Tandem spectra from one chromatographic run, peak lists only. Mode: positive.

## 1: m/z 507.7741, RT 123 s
ms2 <- data.frame(x = c(110.070, 191.080, 217.118, 235.119, 237.116, 246.124, 249.102, 266.125, 314.171, 327.158, 345.168, 346.150, 363.175, 474.211),
  rel = c(27, 20, 100, 13, 17, 15, 13, 34, 47, 13, 20, 16, 33, 20))

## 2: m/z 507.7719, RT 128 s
ms2 <- data.frame(x = c(171.148, 181.106, 197.125, 199.140, 213.123, 217.120, 233.101, 235.114, 247.119, 267.122, 274.105, 314.171, 328.182, 346.151),
  rel = c(21, 5, 14, 21, 100, 20, 7, 12, 5, 6, 6, 8, 10, 8))

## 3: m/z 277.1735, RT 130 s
ms2 <- data.frame(x = c(70.063, 84.044, 86.094, 98.058, 115.089, 130.050, 147.072, 169.135, 183.150, 198.127, 211.144, 212.150, 227.103, 244.130),
  rel = c(41, 18, 29, 30, 11, 34, 27, 47, 100, 10, 54, 11, 22, 16))

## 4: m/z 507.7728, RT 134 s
ms2 <- data.frame(x = c(110.071, 155.091, 191.081, 217.119, 237.117, 266.124, 314.172, 315.181, 345.163, 363.180, 446.216, 473.222, 474.210, 491.236),
  rel = c(26, 27, 32, 100, 26, 50, 87, 33, 42, 27, 24, 33, 29, 28))

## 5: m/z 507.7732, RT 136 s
ms2 <- data.frame(x = c(110.069, 181.094, 211.148, 213.126, 217.119, 218.122, 227.115, 266.125, 314.169, 328.160, 329.191, 345.162, 346.150, 474.203),
  rel = c(58, 38, 35, 71, 100, 27, 28, 69, 93, 28, 27, 32, 32, 55))

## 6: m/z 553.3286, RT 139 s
ms2 <- data.frame(x = c(70.064, 183.150, 197.133, 199.177, 211.143, 212.108, 227.173, 229.154, 230.115, 244.131, 245.115, 325.188, 440.255, 553.335),
  rel = c(18, 26, 13, 12, 28, 16, 18, 82, 100, 88, 58, 18, 23, 22))

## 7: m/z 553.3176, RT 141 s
ms2 <- data.frame(x = c(183.154, 184.114, 195.076, 211.141, 212.105, 213.122, 229.154, 230.121, 244.128, 245.123, 309.148, 325.185, 343.192, 440.243),
  rel = c(10, 10, 14, 19, 43, 16, 100, 20, 27, 13, 14, 15, 15, 16))

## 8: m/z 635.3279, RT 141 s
ms2 <- data.frame(x = c(185.092, 195.081, 196.058, 211.142, 212.103, 217.123, 229.152, 245.125, 259.076, 277.088, 296.162, 314.172, 315.171, 316.162),
  rel = c(12, 10, 17, 13, 11, 54, 33, 18, 24, 17, 16, 100, 23, 9))

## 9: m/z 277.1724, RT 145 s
ms2 <- data.frame(x = c(70.063, 86.094, 125.071, 167.079, 183.150, 184.111, 195.076, 196.062, 211.143, 212.105, 229.154, 239.142, 264.142, 267.130),
  rel = c(58, 56, 27, 100, 31, 47, 33, 19, 22, 54, 63, 52, 19, 14))

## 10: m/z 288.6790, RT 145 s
ms2 <- data.frame(x = c(70.063, 86.095, 93.043, 110.070, 111.075, 116.067, 117.072, 178.135, 223.156, 233.134, 234.126, 251.152, 252.096, 254.071),
  rel = c(13, 15, 6, 100, 9, 20, 6, 55, 43, 6, 8, 38, 18, 5))

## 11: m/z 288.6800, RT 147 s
ms2 <- data.frame(x = c(70.062, 86.095, 95.058, 110.070, 115.087, 116.068, 121.038, 138.068, 178.134, 179.132, 206.122, 223.155, 224.154, 251.151),
  rel = c(14, 13, 6, 100, 7, 23, 7, 7, 69, 10, 7, 64, 13, 15))

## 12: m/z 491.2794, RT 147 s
ms2 <- data.frame(x = c(70.064, 120.077, 136.075, 169.130, 183.152, 211.142, 229.155, 230.157, 233.129, 235.143, 245.133, 246.131, 261.124, 263.137),
  rel = c(7, 2, 24, 3, 3, 3, 100, 12, 3, 15, 6, 3, 2, 6))

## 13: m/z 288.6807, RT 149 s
ms2 <- data.frame(x = c(70.062, 86.094, 93.041, 95.057, 110.070, 111.078, 116.071, 178.134, 179.133, 206.132, 223.156, 224.162, 234.128, 251.150),
  rel = c(6, 7, 5, 7, 100, 4, 14, 61, 4, 8, 52, 10, 5, 18))

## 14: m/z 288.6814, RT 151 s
ms2 <- data.frame(x = c(70.062, 93.045, 95.058, 110.071, 111.073, 116.071, 178.133, 179.133, 206.131, 223.156, 224.159, 233.134, 251.152, 252.150),
  rel = c(7, 4, 9, 100, 5, 14, 72, 8, 7, 54, 8, 4, 27, 5))

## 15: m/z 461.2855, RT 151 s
ms2 <- data.frame(x = c(70.066, 98.058, 110.070, 126.057, 169.133, 197.130, 213.119, 229.155, 251.139, 263.139, 264.143, 360.195, 361.194, 364.208),
  rel = c(6, 12, 5, 6, 40, 31, 4, 5, 4, 100, 14, 74, 15, 6))

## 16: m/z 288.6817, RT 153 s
ms2 <- data.frame(x = c(70.064, 86.093, 93.042, 95.059, 110.071, 111.073, 116.072, 161.110, 178.133, 179.136, 206.124, 223.155, 224.157, 251.152),
  rel = c(13, 5, 4, 7, 100, 5, 17, 3, 61, 7, 3, 54, 7, 13))

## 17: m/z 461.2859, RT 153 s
ms2 <- data.frame(x = c(70.062, 98.059, 169.133, 183.149, 197.128, 233.132, 251.141, 263.140, 264.140, 318.214, 348.186, 360.190, 361.196, 364.221),
  rel = c(9, 12, 19, 6, 18, 8, 6, 100, 23, 12, 7, 73, 30, 27))

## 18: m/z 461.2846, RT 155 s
ms2 <- data.frame(x = c(70.064, 136.077, 169.134, 170.133, 195.114, 197.127, 213.122, 218.133, 252.148, 263.141, 264.142, 348.185, 360.190, 361.199),
  rel = c(5, 3, 27, 4, 3, 13, 5, 3, 3, 100, 11, 3, 65, 20))

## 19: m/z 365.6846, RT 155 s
ms2 <- data.frame(x = c(120.079, 129.103, 130.084, 147.111, 167.082, 168.081, 195.075, 217.130, 218.139, 224.082, 226.154, 244.165, 245.163, 262.801),
  rel = c(11, 10, 12, 34, 63, 16, 15, 38, 12, 7, 19, 100, 14, 7))

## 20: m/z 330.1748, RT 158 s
ms2 <- data.frame(x = c(70.062, 72.080, 84.043, 118.086, 120.080, 141.101, 152.089, 169.098, 183.114, 199.111, 217.135, 245.132, 270.160, 298.155),
  rel = c(15, 30, 21, 17, 20, 33, 14, 100, 20, 23, 45, 28, 20, 48))

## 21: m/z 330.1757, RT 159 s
ms2 <- data.frame(x = c(70.065, 72.080, 120.081, 141.102, 152.091, 169.098, 170.101, 183.111, 199.121, 217.136, 229.118, 245.123, 270.160, 298.154),
  rel = c(59, 39, 22, 44, 23, 100, 18, 29, 18, 32, 18, 29, 34, 30))

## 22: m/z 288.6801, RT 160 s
ms2 <- data.frame(x = c(95.059, 110.070, 111.073, 115.047, 116.072, 155.086, 164.030, 167.081, 178.131, 206.124, 207.120, 223.157, 224.159, 251.148),
  rel = c(10, 100, 13, 10, 17, 9, 9, 11, 65, 13, 10, 40, 10, 20))

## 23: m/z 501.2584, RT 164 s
ms2 <- data.frame(x = c(86.095, 155.085, 183.144, 213.087, 217.136, 230.113, 244.129, 261.115, 308.081, 337.221, 362.143, 399.199, 408.178, 463.223),
  rel = c(22, 34, 35, 39, 22, 100, 20, 22, 19, 76, 18, 18, 19, 19))

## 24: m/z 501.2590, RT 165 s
ms2 <- data.frame(x = c(120.081, 136.074, 155.082, 183.149, 213.085, 217.132, 230.114, 231.119, 252.133, 261.127, 318.146, 337.223, 365.218, 484.283),
  rel = c(13, 12, 30, 14, 30, 27, 100, 25, 17, 21, 14, 35, 20, 13))

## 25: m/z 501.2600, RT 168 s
ms2 <- data.frame(x = c(70.064, 136.074, 155.080, 183.149, 204.141, 213.092, 217.135, 229.098, 230.113, 233.131, 245.129, 261.125, 337.224, 365.215),
  rel = c(22, 26, 47, 31, 20, 37, 22, 56, 100, 37, 32, 20, 45, 23))

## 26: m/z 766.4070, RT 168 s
ms2 <- data.frame(x = c(127.088, 155.080, 183.149, 217.132, 229.155, 230.125, 302.149, 337.226, 365.216, 376.227, 399.197, 484.288, 530.293, 594.324),
  rel = c(6, 13, 8, 5, 100, 9, 11, 10, 9, 12, 7, 5, 13, 15))

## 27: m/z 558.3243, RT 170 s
ms2 <- data.frame(x = c(99.065, 155.080, 195.113, 216.134, 263.139, 264.138, 265.137, 275.209, 301.150, 360.193, 361.194, 363.241, 364.159, 404.084),
  rel = c(9, 11, 10, 19, 100, 14, 11, 10, 12, 87, 21, 11, 10, 10))

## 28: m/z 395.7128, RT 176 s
ms2 <- data.frame(x = c(70.065, 91.055, 120.078, 136.075, 147.048, 155.083, 217.132, 218.133, 229.149, 233.128, 245.127, 261.123, 273.123, 290.148),
  rel = c(27, 23, 25, 79, 16, 29, 53, 21, 23, 43, 100, 44, 15, 16))

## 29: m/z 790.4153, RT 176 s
ms2 <- data.frame(x = c(120.083, 136.076, 155.080, 217.133, 229.155, 230.159, 233.129, 261.123, 286.176, 383.229, 384.232, 408.187, 530.295, 790.414),
  rel = c(7, 13, 11, 7, 44, 6, 21, 32, 39, 100, 17, 10, 13, 26))

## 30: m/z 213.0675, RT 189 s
ms2 <- data.frame(x = c(115.046, 130.062, 144.049, 153.060, 158.055, 160.078, 168.056, 170.059, 171.048, 184.074, 185.075, 186.060, 211.092, 213.066),
  rel = c(10, 10, 10, 11, 27, 10, 11, 13, 11, 31, 100, 9, 15, 60))

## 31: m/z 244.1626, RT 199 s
ms2 <- data.frame(x = c(92.062, 105.033, 130.060, 158.066, 159.067, 160.070, 162.052, 172.075, 180.917, 184.072, 197.083, 199.054, 212.103, 244.166),
  rel = c(8, 9, 8, 11, 43, 17, 7, 26, 9, 27, 12, 8, 10, 100))

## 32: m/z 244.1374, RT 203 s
ms2 <- data.frame(x = c(130.068, 158.061, 159.066, 160.071, 162.052, 172.076, 173.075, 175.058, 176.065, 184.074, 196.074, 212.106, 216.097, 242.152),
  rel = c(19, 22, 100, 22, 26, 16, 21, 23, 27, 54, 14, 30, 27, 25))

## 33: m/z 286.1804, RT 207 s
ms2 <- data.frame(x = c(86.090, 156.077, 159.065, 162.052, 175.061, 184.070, 185.086, 186.085, 198.092, 200.070, 212.111, 244.162, 270.183, 286.179),
  rel = c(9, 8, 24, 13, 12, 22, 8, 10, 18, 17, 12, 9, 36, 100))

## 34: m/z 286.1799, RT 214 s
ms2 <- data.frame(x = c(146.060, 158.063, 159.070, 162.056, 172.078, 175.072, 183.070, 184.076, 196.071, 198.093, 212.113, 270.186, 284.166, 286.180),
  rel = c(13, 10, 20, 15, 12, 12, 15, 41, 15, 52, 11, 28, 12, 100))

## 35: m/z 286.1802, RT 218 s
ms2 <- data.frame(x = c(144.043, 158.058, 159.066, 172.073, 175.061, 176.063, 183.067, 184.074, 185.081, 198.090, 199.099, 268.168, 270.186, 286.179),
  rel = c(10, 16, 50, 36, 13, 12, 27, 26, 33, 43, 13, 15, 52, 100))

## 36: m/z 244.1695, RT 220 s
ms2 <- data.frame(x = c(145.045, 154.063, 158.060, 159.068, 160.067, 163.043, 172.075, 173.078, 184.075, 185.086, 186.082, 198.084, 242.154, 244.169),
  rel = c(1, 2, 3, 34, 6, 2, 17, 4, 11, 5, 3, 2, 13, 100))

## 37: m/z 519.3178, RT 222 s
ms2 <- data.frame(x = c(159.073, 162.057, 217.070, 242.094, 258.151, 260.163, 261.170, 262.160, 288.196, 306.148, 375.917, 379.969, 390.755, 453.154),
  rel = c(4, 6, 4, 4, 14, 100, 15, 3, 4, 4, 3, 4, 5, 3))

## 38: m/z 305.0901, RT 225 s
ms2 <- data.frame(x = c(146.060, 153.154, 158.066, 159.068, 175.058, 184.077, 185.079, 188.068, 198.090, 224.887, 227.091, 244.182, 286.182, 287.181),
  rel = c(19, 12, 17, 11, 10, 43, 12, 11, 12, 11, 11, 10, 100, 34))

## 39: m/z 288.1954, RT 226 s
ms2 <- data.frame(x = c(158.061, 159.065, 160.070, 162.053, 172.076, 175.051, 183.068, 184.073, 185.082, 186.088, 198.091, 270.182, 286.182, 288.195),
  rel = c(8, 51, 9, 10, 17, 7, 13, 24, 9, 14, 34, 32, 49, 100))

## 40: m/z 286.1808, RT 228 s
ms2 <- data.frame(x = c(158.061, 159.067, 160.072, 162.054, 172.071, 173.085, 183.065, 184.074, 185.085, 198.091, 199.094, 270.190, 284.198, 286.181),
  rel = c(28, 61, 14, 19, 27, 15, 12, 51, 14, 54, 25, 18, 13, 100))

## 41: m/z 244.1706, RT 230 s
ms2 <- data.frame(x = c(120.043, 130.064, 145.056, 158.060, 159.068, 160.073, 172.076, 173.079, 184.077, 185.084, 186.088, 242.154, 244.173),
  rel = c(1, 1, 1, 1, 31, 5, 14, 3, 5, 2, 1, 3, 100))

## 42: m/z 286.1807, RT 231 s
ms2 <- data.frame(x = c(158.064, 159.068, 160.075, 162.053, 172.075, 175.061, 176.066, 183.073, 184.076, 185.080, 188.073, 198.090, 212.105, 286.180),
  rel = c(16, 59, 11, 33, 24, 13, 11, 24, 71, 13, 10, 51, 13, 100))

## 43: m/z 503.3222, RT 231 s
ms2 <- data.frame(x = c(159.064, 239.247, 244.171, 245.172, 253.036, 255.119, 258.154, 260.165, 261.176, 282.147, 294.168, 313.204, 370.157, 409.159),
  rel = c(4, 3, 100, 27, 3, 3, 6, 66, 11, 5, 4, 3, 4, 4))

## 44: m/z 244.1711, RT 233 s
ms2 <- data.frame(x = c(145.041, 146.057, 158.056, 159.067, 160.072, 172.076, 173.080, 184.080, 185.082, 186.054, 197.126, 200.091, 242.155, 244.171),
  rel = c(1, 1, 2, 46, 6, 13, 3, 2, 2, 3, 1, 1, 1, 100))

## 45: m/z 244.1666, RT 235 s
ms2 <- data.frame(x = c(98.053, 130.063, 159.067, 160.070, 172.074, 175.059, 184.075, 185.080, 186.057, 187.052, 188.069, 202.160, 242.150, 244.168),
  rel = c(9, 5, 51, 14, 39, 11, 7, 13, 35, 7, 6, 6, 11, 100))

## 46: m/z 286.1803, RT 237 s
ms2 <- data.frame(x = c(156.079, 158.057, 159.066, 162.055, 172.075, 174.056, 183.068, 184.074, 198.091, 199.098, 212.101, 226.125, 270.190, 286.181),
  rel = c(17, 10, 70, 20, 33, 27, 18, 38, 64, 13, 9, 11, 11, 100))

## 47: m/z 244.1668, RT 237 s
ms2 <- data.frame(x = c(92.062, 114.958, 142.067, 156.901, 159.067, 160.073, 162.051, 172.073, 185.079, 186.053, 200.063, 214.086, 216.067, 244.169),
  rel = c(7, 6, 6, 8, 45, 6, 7, 12, 9, 21, 6, 8, 6, 100))

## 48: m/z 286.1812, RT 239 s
ms2 <- data.frame(x = c(158.059, 159.068, 160.070, 162.056, 172.076, 175.061, 183.067, 184.075, 185.085, 186.085, 198.091, 200.077, 240.135, 286.182),
  rel = c(22, 52, 12, 23, 28, 22, 24, 67, 20, 18, 49, 12, 13, 100))

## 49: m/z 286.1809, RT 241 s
ms2 <- data.frame(x = c(156.082, 158.062, 159.068, 162.054, 172.075, 175.062, 183.073, 184.076, 185.083, 186.083, 198.090, 212.105, 240.135, 286.181),
  rel = c(8, 31, 37, 15, 26, 17, 8, 51, 17, 17, 44, 13, 12, 100))

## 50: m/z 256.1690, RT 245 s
ms2 <- data.frame(x = c(158.061, 159.065, 160.070, 168.074, 172.074, 175.064, 184.074, 185.085, 186.053, 188.064, 192.907, 202.079, 209.070, 256.173),
  rel = c(13, 48, 16, 10, 16, 43, 61, 34, 100, 20, 11, 10, 13, 44))

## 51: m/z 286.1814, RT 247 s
ms2 <- data.frame(x = c(158.060, 159.067, 162.055, 172.075, 175.062, 183.067, 184.075, 185.082, 186.082, 198.091, 199.095, 212.106, 226.124, 286.181),
  rel = c(21, 67, 23, 34, 16, 27, 64, 22, 19, 65, 14, 16, 11, 100))

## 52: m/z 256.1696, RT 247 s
ms2 <- data.frame(x = c(93.044, 145.053, 147.068, 155.070, 156.925, 159.066, 172.074, 175.066, 184.077, 185.080, 186.055, 188.072, 198.088, 256.174),
  rel = c(14, 18, 20, 18, 15, 100, 23, 78, 80, 35, 69, 23, 16, 50))

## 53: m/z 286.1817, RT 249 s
ms2 <- data.frame(x = c(146.058, 158.060, 159.067, 162.055, 172.076, 174.055, 175.062, 183.068, 184.075, 185.082, 198.090, 199.097, 212.107, 286.181),
  rel = c(11, 16, 38, 19, 18, 9, 9, 14, 42, 12, 46, 9, 12, 100))

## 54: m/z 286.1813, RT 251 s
ms2 <- data.frame(x = c(158.060, 159.067, 160.073, 162.054, 172.075, 175.062, 183.067, 184.075, 185.081, 186.086, 198.091, 199.095, 240.139, 286.181),
  rel = c(23, 62, 10, 21, 25, 12, 18, 48, 17, 18, 56, 10, 10, 100))

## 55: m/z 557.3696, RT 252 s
ms2 <- data.frame(x = c(160.070, 247.129, 257.057, 270.185, 272.201, 273.209, 274.175, 284.205, 286.183, 287.184, 288.198, 289.205, 362.070, 479.204),
  rel = c(8, 8, 9, 100, 65, 24, 33, 13, 72, 22, 64, 13, 8, 8))

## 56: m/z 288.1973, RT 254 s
ms2 <- data.frame(x = c(158.060, 159.068, 160.072, 162.054, 172.075, 175.063, 183.068, 184.076, 185.081, 186.088, 198.092, 212.107, 286.181, 288.198),
  rel = c(8, 31, 7, 13, 12, 6, 5, 14, 6, 16, 19, 3, 28, 100))

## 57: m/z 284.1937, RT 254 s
ms2 <- data.frame(x = c(158.061, 159.068, 160.077, 162.055, 172.075, 175.060, 183.066, 184.076, 185.082, 186.059, 198.091, 212.106, 240.139, 268.171),
  rel = c(20, 54, 17, 23, 31, 18, 20, 100, 27, 24, 91, 14, 12, 13))

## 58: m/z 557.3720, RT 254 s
ms2 <- data.frame(x = c(270.185, 271.194, 272.204, 273.202, 284.199, 286.180, 287.185, 288.196, 289.191, 292.170, 340.051, 360.185, 417.793, 467.321),
  rel = c(100, 19, 42, 11, 10, 64, 10, 61, 13, 5, 7, 5, 6, 8))

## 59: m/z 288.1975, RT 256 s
ms2 <- data.frame(x = c(158.060, 159.068, 160.071, 162.055, 172.074, 175.063, 176.071, 183.067, 184.076, 185.081, 186.088, 198.091, 286.181, 288.198),
  rel = c(8, 38, 5, 15, 11, 5, 3, 4, 13, 3, 14, 11, 22, 100))

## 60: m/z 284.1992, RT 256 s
ms2 <- data.frame(x = c(158.061, 159.068, 160.076, 162.055, 172.075, 174.056, 175.062, 183.068, 184.074, 185.080, 198.092, 212.108, 240.139, 284.201),
  rel = c(40, 65, 24, 21, 35, 18, 23, 22, 86, 22, 100, 26, 18, 22))

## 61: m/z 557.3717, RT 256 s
ms2 <- data.frame(x = c(159.064, 184.069, 186.089, 263.877, 270.185, 271.189, 272.204, 273.205, 286.178, 287.182, 288.197, 289.201, 295.700, 397.005),
  rel = c(5, 7, 6, 4, 100, 16, 65, 12, 71, 13, 49, 18, 5, 4))

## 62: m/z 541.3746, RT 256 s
ms2 <- data.frame(x = c(175.996, 185.084, 209.070, 221.033, 270.187, 271.188, 272.202, 273.206, 284.196, 286.179, 302.967, 321.973, 451.541, 454.920),
  rel = c(2, 4, 3, 3, 100, 11, 58, 4, 3, 15, 3, 2, 2, 2))

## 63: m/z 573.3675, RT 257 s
ms2 <- data.frame(x = c(132.047, 159.067, 162.052, 174.051, 244.168, 285.196, 286.181, 287.181, 288.197, 289.196, 290.191, 292.168, 301.029, 534.931),
  rel = c(3, 3, 3, 3, 4, 6, 78, 18, 100, 11, 3, 4, 3, 4))

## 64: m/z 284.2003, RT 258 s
ms2 <- data.frame(x = c(158.061, 159.066, 162.054, 172.075, 174.054, 183.067, 184.075, 185.083, 186.061, 188.070, 198.091, 212.109, 240.136, 284.198),
  rel = c(22, 53, 21, 21, 20, 36, 76, 22, 15, 13, 100, 16, 11, 11))

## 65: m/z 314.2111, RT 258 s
ms2 <- data.frame(x = c(145.053, 158.060, 159.063, 160.079, 162.052, 172.078, 174.056, 175.061, 183.067, 184.071, 196.079, 202.078, 298.216, 314.208),
  rel = c(13, 17, 30, 27, 38, 45, 19, 22, 16, 25, 20, 14, 42, 100))

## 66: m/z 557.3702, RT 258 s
ms2 <- data.frame(x = c(158.052, 160.073, 172.069, 214.113, 270.185, 271.190, 272.200, 273.202, 286.180, 287.185, 288.197, 289.200, 312.088, 471.975),
  rel = c(7, 5, 10, 6, 100, 24, 77, 14, 40, 16, 83, 23, 5, 7))

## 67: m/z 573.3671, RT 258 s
ms2 <- data.frame(x = c(159.066, 184.068, 186.089, 198.084, 205.783, 273.198, 286.182, 286.921, 287.184, 288.195, 289.197, 303.744, 414.828, 447.513),
  rel = c(5, 5, 3, 4, 3, 4, 80, 5, 17, 100, 14, 3, 4, 3))

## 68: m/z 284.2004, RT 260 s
ms2 <- data.frame(x = c(146.059, 158.059, 159.067, 162.054, 172.075, 183.067, 184.075, 185.082, 186.059, 198.091, 199.096, 212.106, 226.124, 240.138),
  rel = c(11, 18, 29, 20, 21, 35, 82, 20, 19, 100, 11, 16, 15, 18))

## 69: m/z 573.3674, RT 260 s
ms2 <- data.frame(x = c(198.088, 286.180, 287.185, 288.194, 289.197),
  rel = c(2, 100, 16, 40, 6))

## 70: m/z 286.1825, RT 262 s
ms2 <- data.frame(x = c(158.060, 159.068, 162.055, 172.075, 175.060, 183.068, 184.075, 185.081, 186.085, 198.091, 199.095, 212.108, 226.123, 286.181),
  rel = c(20, 67, 19, 26, 17, 21, 57, 15, 23, 53, 10, 8, 10, 100))

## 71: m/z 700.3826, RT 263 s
ms2 <- data.frame(x = c(158.068, 159.072, 184.129, 191.061, 256.934, 272.194, 286.180, 287.188, 288.195, 289.195, 455.206, 504.219, 556.655, 573.107),
  rel = c(6, 5, 8, 5, 5, 6, 44, 16, 100, 10, 6, 5, 8, 4))

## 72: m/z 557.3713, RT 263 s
ms2 <- data.frame(x = c(213.126, 241.074, 253.939, 259.043, 263.142, 270.186, 271.187, 272.202, 273.203, 286.177, 287.191, 288.194, 289.194, 361.270),
  rel = c(5, 4, 5, 6, 7, 100, 53, 46, 7, 39, 11, 44, 12, 6))

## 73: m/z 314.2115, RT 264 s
ms2 <- data.frame(x = c(158.059, 159.067, 160.071, 162.058, 172.075, 175.062, 176.066, 184.076, 185.079, 188.071, 198.088, 216.105, 296.197, 314.211),
  rel = c(9, 50, 12, 11, 34, 14, 11, 44, 9, 15, 15, 10, 17, 100))

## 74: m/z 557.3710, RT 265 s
ms2 <- data.frame(x = c(162.052, 201.119, 243.167, 270.074, 270.186, 271.188, 272.204, 273.211, 284.209, 285.228, 286.183, 288.194, 289.201, 389.937),
  rel = c(9, 5, 5, 5, 100, 19, 47, 13, 6, 8, 25, 71, 12, 5))

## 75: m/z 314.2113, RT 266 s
ms2 <- data.frame(x = c(158.057, 159.069, 160.073, 162.061, 172.075, 173.075, 174.056, 184.074, 198.095, 202.087, 212.099, 216.100, 296.206, 314.214),
  rel = c(23, 44, 11, 16, 34, 14, 16, 25, 12, 11, 12, 14, 15, 100))

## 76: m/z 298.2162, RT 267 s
ms2 <- data.frame(x = c(158.063, 159.068, 160.074, 162.056, 172.076, 173.083, 184.076, 188.071, 198.092, 200.107, 212.106, 216.099, 282.188, 298.218),
  rel = c(14, 41, 10, 13, 47, 16, 15, 6, 15, 7, 10, 8, 7, 100))

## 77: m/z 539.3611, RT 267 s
ms2 <- data.frame(x = c(270.186, 271.189, 272.201, 273.201),
  rel = c(100, 16, 40, 5))

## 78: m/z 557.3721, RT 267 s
ms2 <- data.frame(x = c(159.064, 185.785, 186.055, 270.186, 271.186, 272.202, 273.206, 284.199, 285.200, 286.187, 288.194, 289.202, 329.080, 444.002),
  rel = c(3, 3, 3, 82, 19, 100, 18, 20, 10, 10, 61, 8, 3, 3))

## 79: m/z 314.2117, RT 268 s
ms2 <- data.frame(x = c(158.060, 159.069, 160.074, 172.077, 174.050, 175.061, 176.070, 184.076, 185.082, 188.073, 196.074, 198.090, 296.204, 314.212),
  rel = c(18, 53, 18, 29, 10, 10, 9, 26, 16, 13, 10, 12, 10, 100))

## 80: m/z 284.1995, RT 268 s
ms2 <- data.frame(x = c(146.061, 158.058, 159.066, 162.059, 172.076, 174.054, 175.062, 184.076, 185.084, 186.084, 188.074, 198.093, 212.103, 284.198),
  rel = c(20, 23, 100, 34, 66, 19, 78, 53, 36, 62, 17, 47, 19, 35))

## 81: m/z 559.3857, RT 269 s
ms2 <- data.frame(x = c(144.049, 159.064, 162.052, 270.183, 271.187, 272.200, 273.204, 274.204, 287.235, 288.197, 289.197, 290.191, 308.104, 494.279),
  rel = c(2, 3, 3, 39, 9, 59, 19, 4, 3, 100, 18, 3, 4, 3))

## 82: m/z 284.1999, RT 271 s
ms2 <- data.frame(x = c(147.069, 156.081, 159.067, 162.053, 172.075, 174.053, 175.062, 183.068, 184.076, 185.084, 186.056, 188.068, 198.089, 284.202),
  rel = c(13, 9, 54, 15, 37, 17, 28, 15, 32, 16, 100, 19, 17, 78))

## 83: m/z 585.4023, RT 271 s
ms2 <- data.frame(x = c(159.068, 174.057, 199.019, 237.074, 270.186, 272.196, 277.095, 288.199, 296.199, 298.219, 299.217, 311.177, 314.210, 315.182),
  rel = c(7, 6, 6, 9, 33, 34, 9, 100, 16, 89, 34, 8, 25, 8))

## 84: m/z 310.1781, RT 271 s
ms2 <- data.frame(x = c(158.061, 159.069, 162.058, 172.079, 173.088, 175.067, 183.076, 184.075, 185.082, 188.067, 196.079, 198.091, 212.115, 284.196),
  rel = c(11, 28, 12, 10, 15, 14, 23, 100, 33, 17, 21, 20, 10, 14))

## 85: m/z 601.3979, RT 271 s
ms2 <- data.frame(x = c(83.042, 200.117, 216.105, 224.917, 286.200, 288.197, 289.199, 296.194, 312.192, 313.204, 314.214, 315.211, 385.157, 549.386),
  rel = c(9, 6, 9, 6, 12, 61, 13, 8, 17, 10, 100, 18, 8, 10))

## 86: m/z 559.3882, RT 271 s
ms2 <- data.frame(x = c(130.070, 159.072, 191.105, 213.135, 270.187, 271.191, 272.204, 273.200, 288.199, 289.189, 298.222, 435.209, 500.306, 532.281),
  rel = c(11, 10, 11, 11, 100, 10, 23, 12, 63, 11, 14, 16, 10, 11))

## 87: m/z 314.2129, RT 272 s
ms2 <- data.frame(x = c(158.059, 159.068, 160.072, 162.055, 172.076, 173.083, 175.061, 176.069, 184.077, 185.083, 186.091, 198.091, 296.199, 314.212),
  rel = c(16, 51, 13, 14, 32, 7, 13, 11, 18, 8, 9, 8, 8, 100))

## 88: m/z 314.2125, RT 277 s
ms2 <- data.frame(x = c(158.060, 159.068, 160.073, 162.055, 172.076, 173.080, 175.062, 183.068, 184.074, 186.086, 198.091, 210.088, 296.204, 314.212),
  rel = c(11, 41, 9, 13, 28, 7, 13, 6, 19, 6, 8, 7, 8, 100))

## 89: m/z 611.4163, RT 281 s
ms2 <- data.frame(x = c(200.095, 256.026, 296.195, 297.208, 298.216, 299.223, 312.204, 314.214, 315.218, 343.091, 362.083, 414.012, 480.671, 483.008),
  rel = c(5, 4, 19, 12, 97, 19, 7, 100, 32, 5, 4, 7, 4, 5))

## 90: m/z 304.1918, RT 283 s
ms2 <- data.frame(x = c(146.058, 147.064, 159.067, 162.056, 174.048, 175.065, 176.064, 198.091, 202.081, 214.093, 221.128, 229.142, 286.181, 302.210),
  rel = c(10, 11, 25, 9, 14, 90, 7, 7, 17, 7, 7, 8, 12, 100))

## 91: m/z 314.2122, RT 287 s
ms2 <- data.frame(x = c(146.059, 159.067, 160.071, 172.076, 174.057, 175.061, 176.068, 184.074, 185.083, 188.070, 198.090, 212.105, 312.229, 314.212),
  rel = c(6, 22, 6, 21, 7, 26, 9, 9, 6, 13, 11, 8, 18, 100))

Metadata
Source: Pseudomonas aeruginosa
Mass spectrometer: microTOF LC
Preparation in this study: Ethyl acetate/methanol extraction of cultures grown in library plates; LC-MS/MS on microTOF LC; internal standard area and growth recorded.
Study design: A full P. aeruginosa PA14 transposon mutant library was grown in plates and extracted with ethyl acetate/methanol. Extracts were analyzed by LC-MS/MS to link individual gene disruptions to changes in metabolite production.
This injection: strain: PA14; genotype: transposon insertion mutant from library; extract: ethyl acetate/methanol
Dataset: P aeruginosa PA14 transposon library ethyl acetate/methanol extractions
